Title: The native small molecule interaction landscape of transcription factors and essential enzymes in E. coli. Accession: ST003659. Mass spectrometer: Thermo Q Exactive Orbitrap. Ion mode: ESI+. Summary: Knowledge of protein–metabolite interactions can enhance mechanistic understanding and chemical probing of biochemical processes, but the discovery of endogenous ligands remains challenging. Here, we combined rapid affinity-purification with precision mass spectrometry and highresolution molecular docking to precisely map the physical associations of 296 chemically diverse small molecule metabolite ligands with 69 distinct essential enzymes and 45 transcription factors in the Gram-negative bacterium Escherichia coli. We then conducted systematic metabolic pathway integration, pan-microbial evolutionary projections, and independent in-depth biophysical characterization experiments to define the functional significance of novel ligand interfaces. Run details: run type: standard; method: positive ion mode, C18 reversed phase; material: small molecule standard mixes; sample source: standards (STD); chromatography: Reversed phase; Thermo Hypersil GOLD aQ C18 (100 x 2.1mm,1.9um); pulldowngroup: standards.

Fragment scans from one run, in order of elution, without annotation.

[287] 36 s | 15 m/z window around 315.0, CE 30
61.0114/83%
62.0192/81%
72.9377/17%
79.0218/69%
84.9602/32%
90.9482/17%
134.9559/48%
150.9510/89%
152.9665/38%
168.9613/39%
178.9458/68%
192.9104/18%
194.9614/18%
196.9327/18%
196.9566/80%
213.8858/22%
224.9273/100%
225.8857/37%
226.8929/18%
248.9005/26%
252.9222/37%
258.9015/31%
262.8766/22%
266.9111/26%
280.8869/31%
284.9304/48%
312.9255/19%
313.8834/21%

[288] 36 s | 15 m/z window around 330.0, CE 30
61.0114/39%
62.0191/23%
72.9377/13%
79.0217/30%
89.9402/11%
90.9481/13%
118.9428/7%
134.9559/67%
136.9525/6%
150.9509/100%
152.9470/8%
152.9665/49%
168.9613/34%
178.9458/69%
196.9563/96%
197.8913/6%
204.9615/10%
208.8825/31%
224.8976/7%
225.8840/9%
226.8933/76%
236.8772/17%
254.8886/27%
264.8724/84%
265.8743/7%
282.8830/86%
283.8851/9%
324.8765/16%

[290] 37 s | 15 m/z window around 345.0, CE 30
51.9407/18%
59.0319/16%
61.0113/75%
62.0192/100%
72.9378/15%
75.0266/17%
77.0423/34%
79.0218/81%
91.0577/36%
93.0372/41%
134.9561/32%
150.9510/48%
152.9664/42%
168.9617/41%
178.9464/28%
196.9561/70%
219.8746/16%
225.8859/19%
226.8932/51%
254.8890/20%
264.8723/27%
274.9091/17%
280.8874/30%
281.9120/15%
282.8830/46%
324.8755/23%
329.3230/47%
342.8879/22%

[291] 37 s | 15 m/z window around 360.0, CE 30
61.0114/64%
62.0192/47%
79.0218/46%
134.9559/8%
150.9510/23%
152.9666/11%
168.9619/9%
178.9457/16%
184.9644/10%
196.9558/24%
202.9750/34%
226.8934/13%
244.9677/10%
260.9831/7%
262.9781/100%
264.8719/8%
274.9084/26%
282.8818/10%
284.8951/9%
288.9570/85%
294.9521/8%
302.9028/30%
304.9031/8%
306.9679/20%
324.8768/8%
336.8024/7%
344.8989/7%
354.9558/8%

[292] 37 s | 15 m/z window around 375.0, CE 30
61.0113/36%
62.0192/32%
79.0217/37%
134.9560/25%
150.9509/60%
152.9664/25%
168.9614/30%
178.9457/41%
195.8751/17%
196.9563/56%
208.8826/10%
213.8856/45%
223.8905/12%
224.8966/17%
225.8855/100%
226.8934/24%
236.8776/18%
243.8965/10%
254.8882/36%
268.8854/24%
286.8972/14%
296.8811/50%
311.8873/10%
312.8991/16%
313.8835/96%
314.8914/90%
315.8900/12%
316.8893/17%

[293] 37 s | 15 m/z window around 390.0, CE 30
61.0114/18%
62.0192/17%
72.9376/6%
79.0218/29%
89.9405/6%
90.9479/8%
134.9561/39%
149.0232/12%
150.9510/53%
152.9665/31%
168.9171/6%
168.9615/22%
178.9458/79%
186.9277/22%
188.9246/8%
194.9610/7%
196.9564/100%
246.9313/14%
248.9004/9%
256.9593/25%
266.9109/8%
308.8086/6%
308.9031/10%
314.8484/15%
316.8431/6%
332.8574/49%
334.8551/17%
336.8024/15%

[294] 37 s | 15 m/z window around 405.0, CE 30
61.0113/9%
62.0192/6%
79.0218/12%
89.9404/7%
134.9559/47%
150.9509/56%
152.9665/28%
168.9613/16%
178.9457/59%
196.9563/64%
208.8826/21%
224.8979/6%
226.8934/41%
236.8765/9%
246.8615/7%
254.8880/15%
264.8724/60%
280.8883/8%
282.8828/57%
322.8812/11%
324.8757/100%
325.8761/11%
326.8741/11%
340.8925/14%
342.8864/79%
343.8884/8%
344.8860/9%
352.8435/9%

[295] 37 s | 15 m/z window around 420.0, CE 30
51.9408/11%
57.0706/29%
61.0113/48%
62.0192/75%
71.0862/66%
79.0218/100%
85.1016/32%
91.7609/10%
127.1485/13%
134.9563/14%
149.0232/65%
150.9507/32%
152.9667/12%
168.9622/14%
170.9575/9%
178.9461/23%
196.9564/29%
226.8941/10%
262.9779/11%
286.8737/10%
308.8587/16%
314.8675/34%
352.8472/63%
353.8489/10%
354.8490/13%
370.8575/10%
394.8759/9%
412.8502/9%

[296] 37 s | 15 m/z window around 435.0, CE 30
61.0113/30%
62.0192/45%
79.0217/66%
150.9510/20%
152.9661/15%
178.9458/13%
186.9275/11%
196.9562/21%
226.8937/12%
285.8130/17%
287.8305/23%
302.8992/23%
308.8070/20%
314.8184/14%
318.7917/19%
320.9086/15%
326.8176/14%
330.8962/10%
336.8027/44%
341.8540/12%
346.8907/12%
363.7903/31%
369.8500/16%
374.8360/10%
374.8837/83%
379.8041/18%
381.7997/100%
434.8891/21%

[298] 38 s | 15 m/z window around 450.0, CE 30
61.0114/43%
62.0192/65%
72.9377/10%
79.0218/100%
90.9486/10%
134.9561/19%
149.0231/18%
150.9510/28%
152.9669/14%
168.9619/15%
178.9460/17%
186.9281/14%
196.9567/31%
226.8936/13%
287.8333/9%
308.8073/13%
308.9042/9%
314.8648/19%
334.8355/9%
336.8034/13%
352.8471/15%
362.7951/8%
386.7969/16%
391.8645/10%
397.8442/22%
414.7922/15%
424.7779/39%
426.8285/9%

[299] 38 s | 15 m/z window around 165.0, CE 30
55.9351/4%
56.9430/4%
61.0114/34%
62.0192/6%
72.9377/9%
79.0218/6%
84.9602/65%
85.0299/6%
90.9481/11%
97.0079/6%
102.9705/13%
104.9635/4%
108.9585/3%
120.9808/4%
123.0441/7%
123.9454/3%
132.9583/4%
134.9561/4%
136.9527/3%
139.0002/5%
141.0158/15%
150.9508/7%
150.9687/3%
152.9664/4%
157.0109/100%
158.0146/3%
158.9537/3%
159.0065/7%

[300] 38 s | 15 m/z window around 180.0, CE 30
55.9351/3%
56.9430/8%
61.0114/28%
62.0191/3%
71.9299/7%
72.9377/21%
79.0217/45%
89.9403/16%
90.9481/17%
107.9506/8%
118.9250/3%
118.9426/7%
120.9405/7%
125.9610/5%
132.9606/4%
133.9589/3%
134.9560/75%
136.0755/5%
136.9523/7%
148.9557/6%
150.9510/100%
150.9711/4%
151.9524/4%
152.9665/66%
153.9682/3%
154.9626/3%
168.9614/44%
178.9457/5%
